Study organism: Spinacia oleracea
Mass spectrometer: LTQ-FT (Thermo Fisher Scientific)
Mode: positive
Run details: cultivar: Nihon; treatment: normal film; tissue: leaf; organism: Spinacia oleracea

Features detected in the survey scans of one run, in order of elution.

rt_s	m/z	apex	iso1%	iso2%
2957	1105.668	1.1e4	-	-
2959	614.274	1.3e4	-	-
2963	324.290	8.5e3	-	-
2965	308.001	2.4e4	17	-
2965	236.184	1.7e4	-	-
2965	691.051	1.4e4	-	-
2965	789.768	1.2e4	-	-
2965	552.847	1.2e4	-	-
2965	921.392	7.8e3	-	-
2967	502.582	9.3e3	-	-
2967	460.702	8.5e3	-	-
2969	614.254	1.5e4	-	-
2969	691.037	1.4e4	-	-
2969	552.830	1.3e4	-	-
2969	502.574	8.4e3	-	-
2969	460.694	8.3e3	-	-
2971	789.753	1.1e4	-	-
2971	921.373	8.5e3	-	-
2971	497.344	8.0e3	-	-
2973	1066.239	1.3e4	178	-
2973	552.867	1.1e4	-	-
2973	311.995	7.7e3	-	-
2981	617.421	1.0e4	37	-
2981	1105.704	8.8e3	-	-
2981	460.722	7.8e3	-	-
2983	236.184	1.9e4	-	-
2983	633.417	1.2e4	31	-
2985	615.406	2.8e4	35	-
2985	463.132	1.0e4	30	-
2987	600.414	7.8e3	26	-
2989	236.184	1.7e4	-	-
2989	789.798	1.0e4	-	-
2991	614.295	1.2e4	-	-
2991	840.503	8.8e3	-	-
2993	311.995	7.9e3	-	-
2995	599.411	1.7e4	-	-
2996	614.277	1.4e4	-	-
2996	921.402	9.1e3	-	-
2996	1382.062	8.6e3	-	-
2998	839.499	1.5e4	-	-
2998	552.852	9.9e3	-	-
2998	789.780	8.9e3	-	-
3000	552.837	1.2e4	-	-
3000	502.581	9.8e3	-	-
3000	394.884	8.9e3	-	-
3000	425.259	8.9e3	-	-
3002	308.001	2.4e4	17	-
3002	789.757	1.1e4	-	-
3002	1105.648	9.8e3	-	-
3006	552.829	1.1e4	-	-
3006	502.575	8.9e3	-	-
3006	921.375	8.6e3	-	-
3008	691.027	7.9e3	-	-
3012	614.259	1.4e4	-	-
3012	394.887	8.3e3	-	-
3012	460.701	7.9e3	-	-
3014	583.416	1.1e4	36	-
3016	1382.096	7.6e3	-	-
3026	308.001	2.9e4	-	-
3026	856.527	1.6e4	71	-
3026	614.288	1.4e4	-	-
3026	541.283	1.2e4	-	-
3028	552.850	1.2e4	-	-
3028	1219.784	8.0e3	-	-
3028	1151.784	7.8e3	-	-
3029	1084.693	1.3e4	44	-
3029	552.834	1.3e4	-	-
3029	394.881	9.0e3	-	-
3029	691.029	8.7e3	-	-
3031	1103.706	2.7e4	-	-
3031	691.053	2.2e4	-	-
3031	789.773	1.8e4	-	-
3031	350.117	1.7e4	-	-
3031	1122.892	1.5e4	70	30
3031	425.269	1.2e4	-	-
3031	1382.075	1.2e4	-	-
3031	1101.909	1.1e4	41	-
3031	607.267	1.1e4	40	-
3031	368.565	1.1e4	-	-
3031	469.355	1.1e4	-	-
3031	887.562	9.5e3	-	-
3031	894.758	9.1e3	47	38
3031	1200.769	8.9e3	-	-
3031	885.794	8.5e3	-	-
3031	189.017	8.3e3	-	-
3031	760.561	8.3e3	-	-
3031	1100.905	8.2e3	-	-
3033	614.269	2.1e4	-	-
3033	1072.874	2.1e4	78	28
3033	611.289	1.9e4	-	-
3033	552.844	1.8e4	-	-
3033	789.761	1.5e4	-	-
3033	618.430	1.5e4	-	-
3033	394.891	1.4e4	-	-
3033	311.995	1.4e4	-	-
3033	502.586	1.3e4	-	-
3033	460.705	1.2e4	-	-
3033	188.019	1.0e4	-	-
3033	425.264	1.0e4	-	-
3033	203.098	8.4e3	-	-
3033	617.422	7.9e3	-	-
3034	1083.690	1.8e4	-	-
3034	1218.781	1.1e4	-	-
3034	601.427	9.8e3	35	-
3034	716.231	8.5e3	-	-
3034	425.273	8.3e3	-	-
3034	1159.752	8.2e3	-	-
3036	702.216	2.5e4	44	31
3036	1105.674	1.7e4	-	-
3036	614.281	1.6e4	-	-
3038	552.858	1.2e4	-	-
3038	394.899	8.8e3	-	-
3038	460.716	8.7e3	-	-
3038	425.277	8.0e3	-	-
3038	667.178	8.0e3	67	-
3038	502.599	7.9e3	-	-
3044	460.711	7.9e3	-	-
3048	921.409	8.8e3	-	-
3050	794.580	2.2e4	51	-
3050	615.500	1.4e4	42	-
3053	236.184	2.2e4	10	-
3053	691.068	1.4e4	-	-
3053	789.790	1.2e4	-	-
3053	1382.098	9.0e3	-	-
3057	1105.718	8.3e3	-	-
3059	921.420	8.2e3	-	-
3061	1105.699	9.7e3	-	-
3063	350.117	1.4e4	-	-
3065	601.427	1.6e4	56	-
3065	617.422	1.5e4	-	-
3065	618.430	1.2e4	-	-
3065	691.086	1.2e4	-	-
3070	552.849	9.3e3	-	-
3072	202.435	1.2e4	-	-
3074	309.998	2.9e4	-	-
3074	691.078	1.4e4	-	-
3074	1382.122	9.6e3	-	-
3074	394.911	9.3e3	-	-
3076	614.311	1.3e4	-	-
3076	691.096	1.2e4	-	-
3076	789.820	8.9e3	-	-
3076	460.725	7.9e3	-	-
3076	460.731	7.9e3	-	-
3076	502.614	7.9e3	-	-
3076	394.917	7.6e3	-	-
3077	1213.581	1.1e4	77	104
3077	732.564	8.5e3	48	-
3077	762.594	8.2e3	-	-
3079	303.646	2.0e4	28	-
3079	614.292	1.4e4	-	-
3079	841.467	9.2e3	-	-
3079	425.279	8.5e3	-	-
3079	303.651	8.3e3	-	-
3080	202.435	1.6e4	36	-
3084	608.281	1.1e4	-	-
3084	311.995	1.0e4	-	-
3085	614.303	1.4e4	-	-
3085	552.876	1.2e4	-	-
3085	425.288	7.8e3	-	-
3087	879.729	2.0e4	-	-
3087	614.282	1.8e4	-	-
3087	1193.729	1.4e4	73	31
3087	1102.642	8.4e3	91	-
3087	394.911	8.2e3	-	-
3089	691.065	1.7e4	-	-
3089	552.851	1.5e4	-	-
3089	394.898	1.2e4	-	-
3089	425.275	1.2e4	-	-
3089	460.713	1.0e4	-	-
3089	368.572	7.6e3	-	-
3092	619.438	1.9e4	40	-
3092	350.118	1.5e4	-	-
3092	567.442	1.1e4	45	-
3092	599.411	1.0e4	-	-
3094	601.427	1.9e4	57	-
3094	617.422	1.6e4	-	-
3094	880.732	1.4e4	-	-
3094	618.430	1.2e4	-	-
3095	691.053	1.6e4	-	-
3095	614.271	1.5e4	-	-
3095	1105.662	1.4e4	-	-
3095	789.771	1.4e4	-	-
3095	552.844	1.3e4	-	-
3095	502.589	9.9e3	-	-
3095	898.556	9.8e3	-	-
3095	394.893	9.6e3	-	-
3095	425.269	9.2e3	-	-
3097	460.706	8.0e3	-	-
3097	921.388	7.7e3	-	-
3099	611.289	1.5e4	-	-
3100	552.859	1.4e4	-	-
3100	789.787	1.3e4	-	-
3100	394.906	1.1e4	-	-
3100	502.601	1.1e4	-	-
3100	460.721	1.0e4	-	-
3100	921.412	9.8e3	-	-
3100	541.282	9.4e3	-	-
3104	311.995	1.0e4	-	-
3106	502.595	9.5e3	-	-
3106	776.541	8.6e3	-	-
3110	1383.816	7.7e3	99	39
3112	775.538	1.9e4	-	-
3114	757.527	1.2e4	62	-
3115	792.565	2.6e4	48	12
3117	607.267	8.1e3	-	-
3117	1382.064	7.6e3	-	-
3119	887.562	1.2e4	-	-
3121	541.282	8.4e3	-	-
3121	381.036	7.7e3	-	-
3129	236.184	2.2e4	-	-
3129	614.266	1.3e4	-	-
3129	789.764	1.0e4	-	-
3129	921.385	7.7e3	-	-
3131	811.920	1.5e4	-	-
3133	309.998	2.8e4	-	-
3133	691.086	8.0e3	-	-
3134	585.453	9.4e3	40	-
3136	1088.641	1.7e4	-	-
3136	921.405	8.3e3	-	-
3138	789.779	1.1e4	-	-
3138	394.898	9.0e3	-	-
3138	460.713	7.9e3	-	-
3142	1382.082	7.8e3	-	-
3144	1089.645	1.1e4	45	-
3152	394.889	9.4e3	-	-
3153	350.117	1.2e4	-	-
3153	614.254	1.1e4	-	-
3153	552.832	9.7e3	-	-
3157	236.184	2.2e4	-	-
3157	552.864	9.1e3	-	-
3159	607.257	2.1e4	31	-
3159	614.265	1.2e4	-	-
3159	552.841	1.1e4	-	-
3159	541.282	9.1e3	-	-
3159	1382.051	8.5e3	-	-
3159	502.584	7.8e3	-	-
3161	691.045	1.3e4	-	-
3161	554.177	1.2e4	39	-
3161	601.427	1.2e4	44	-
3163	309.998	3.0e4	-	-
3163	1105.645	1.1e4	-	-
3167	691.059	1.4e4	-	-
3167	614.274	1.4e4	-	-
3167	956.634	1.3e4	48	-
3167	552.849	1.2e4	-	-
3167	469.355	9.8e3	27	-
3167	583.416	9.4e3	59	-
3167	502.590	9.3e3	-	-
3167	1106.674	9.1e3	-	-
3167	394.894	8.7e3	-	-
3169	236.184	2.3e4	-	-
3169	311.995	1.2e4	-	-
3169	425.270	9.2e3	-	-
3170	308.001	3.0e4	-	-
3170	561.838	1.8e4	61	-
3170	614.292	1.0e4	-	-
3170	1142.662	8.7e3	-	-
3172	691.049	1.4e4	-	-
3172	541.282	9.9e3	-	-
3176	236.184	2.4e4	-	-
3176	614.255	1.2e4	-	-
3176	552.833	1.2e4	-	-
3176	1038.489	1.2e4	70	102
3176	394.884	8.7e3	-	-
3176	502.576	8.5e3	-	-
3176	425.259	8.0e3	-	-
3176	757.527	7.7e3	58	-
3178	797.520	9.5e3	64	-
3180	308.001	2.4e4	-	-
3180	691.056	1.6e4	-	-
3180	1383.813	8.7e3	89	33
3180	1198.183	8.1e3	-	-
3182	1123.622	2.0e4	68	29
3182	898.634	1.9e4	-	-
3182	691.062	9.6e3	-	-
3182	460.704	8.7e3	-	-
3182	921.395	8.1e3	-	-
3186	607.293	1.3e4	40	16
3186	350.118	1.2e4	22	-
3188	540.948	1.7e4	-	-
3190	309.998	2.3e4	-	-
3190	552.824	1.1e4	-	-
3195	614.242	1.1e4	-	-
3195	789.737	9.3e3	-	-
3195	552.815	8.6e3	-	-
3195	1105.615	7.9e3	-	-
3197	236.184	1.7e4	-	-
3197	691.024	1.2e4	-	-
3197	921.355	8.4e3	-	-
3199	502.592	9.9e3	-	-
3199	199.807	9.8e3	46	-
3200	1225.700	1.5e4	90	43
3200	299.705	9.9e3	37	-
3202	691.047	1.4e4	-	-
3202	614.266	1.2e4	-	-
3202	502.584	7.8e3	-	-
3206	766.549	2.5e4	47	17
3208	771.504	1.1e4	42	-
3208	1357.799	8.5e3	83	37
3208	587.468	7.9e3	-	-
3210	502.604	7.6e3	-	-
3211	691.065	1.1e4	-	-
3213	236.184	2.1e4	-	-
3213	425.275	7.6e3	-	-
3219	614.226	1.1e4	-	-
3219	552.806	9.3e3	-	-
3221	789.728	9.2e3	-	-
3224	308.001	2.4e4	-	-
3224	236.184	1.9e4	-	-
3224	601.417	1.5e4	-	-
3228	691.030	1.0e4	-	-
3228	614.250	9.5e3	-	-
3230	691.043	1.2e4	-	-
3232	311.995	9.1e3	-	-
3233	309.998	2.4e4	-	-
3235	236.184	2.0e4	-	-
3235	1105.667	1.6e4	-	-
3235	691.050	1.5e4	-	-
3235	350.117	1.3e4	-	-
3235	552.842	1.2e4	-	-
3235	789.765	1.1e4	-	-
3235	502.586	9.5e3	-	-
3235	394.892	8.3e3	-	-
3235	425.267	7.8e3	-	-
3237	614.268	1.3e4	-	-
3237	394.889	8.5e3	-	-
3237	921.389	8.1e3	-	-
3237	460.705	7.8e3	-	-
3237	1382.052	7.6e3	-	-
3241	691.031	1.0e4	-	-
3243	565.405	1.4e4	43	-
3245	789.746	8.7e3	-	-
3253	691.062	1.1e4	-	-
3253	552.850	8.5e3	-	-
3254	614.279	1.2e4	-	-
3256	309.998	2.1e4	-	-
3256	797.520	1.9e4	51	19
3256	691.039	1.3e4	-	-
3256	614.258	1.2e4	-	-
3256	1198.686	1.1e4	-	-
3256	552.834	9.1e3	-	-
3256	394.883	8.7e3	-	-
3256	502.578	8.3e3	-	-
3256	921.371	7.6e3	-	-
3260	1197.683	1.2e4	115	-
3260	813.494	1.1e4	65	-
3262	1150.569	1.3e4	73	93
3264	806.580	2.4e4	55	15
3264	859.607	2.3e4	54	16
3264	862.607	1.9e4	60	15
3264	845.591	1.9e4	47	17
3264	876.622	8.6e3	62	-
3281	1134.749	1.4e4	-	-
3281	691.063	9.4e3	-	-
3283	747.506	2.4e4	53	11
3285	996.629	1.4e4	67	-
3285	940.602	1.0e4	59	-
3285	993.630	1.0e4	84	25
3285	1146.758	8.8e3	-	-
3287	236.184	2.0e4	-	-
3287	1264.694	1.4e4	113	-
3287	909.560	1.1e4	54	21
3287	1284.594	1.1e4	65	85
3289	1010.646	9.4e3	-	-
3289	979.613	9.1e3	57	-
3292	931.543	1.7e4	59	19
3292	1258.671	9.0e3	67	39
3294	947.515	8.3e3	50	-
3294	1105.646	8.2e3	-	-
3298	1124.627	9.6e3	-	-
3303	691.034	2.4e4	-	-
3303	614.252	2.2e4	-	-
3303	545.945	2.2e4	-	-
3303	789.751	2.0e4	-	-
3303	552.827	1.9e4	-	-
3303	819.413	1.9e4	-	-
3303	1382.038	1.5e4	-	-
3303	394.879	1.4e4	-	-
3303	553.263	1.3e4	59	-
3303	425.253	1.3e4	-	-
3303	460.690	1.2e4	-	-
3303	351.120	1.2e4	-	-
3303	539.613	1.1e4	-	-
3303	570.325	1.1e4	-	-
3303	269.800	1.0e4	65	-
3303	834.410	9.3e3	-	-
3303	843.454	9.0e3	-	-
3303	359.725	9.0e3	-	-
3303	154.174	8.4e3	-	-
3303	179.869	8.1e3	-	-
3305	551.353	2.8e4	75	-
3305	203.098	2.6e4	-	-
3305	394.895	2.3e4	-	-
3305	1080.223	2.3e4	115	-
3305	425.270	2.1e4	-	-
3305	502.590	2.0e4	-	-
3305	1114.559	2.0e4	93	-
3305	460.709	2.0e4	-	-
3305	625.278	1.6e4	39	-
3305	359.738	1.5e4	-	-
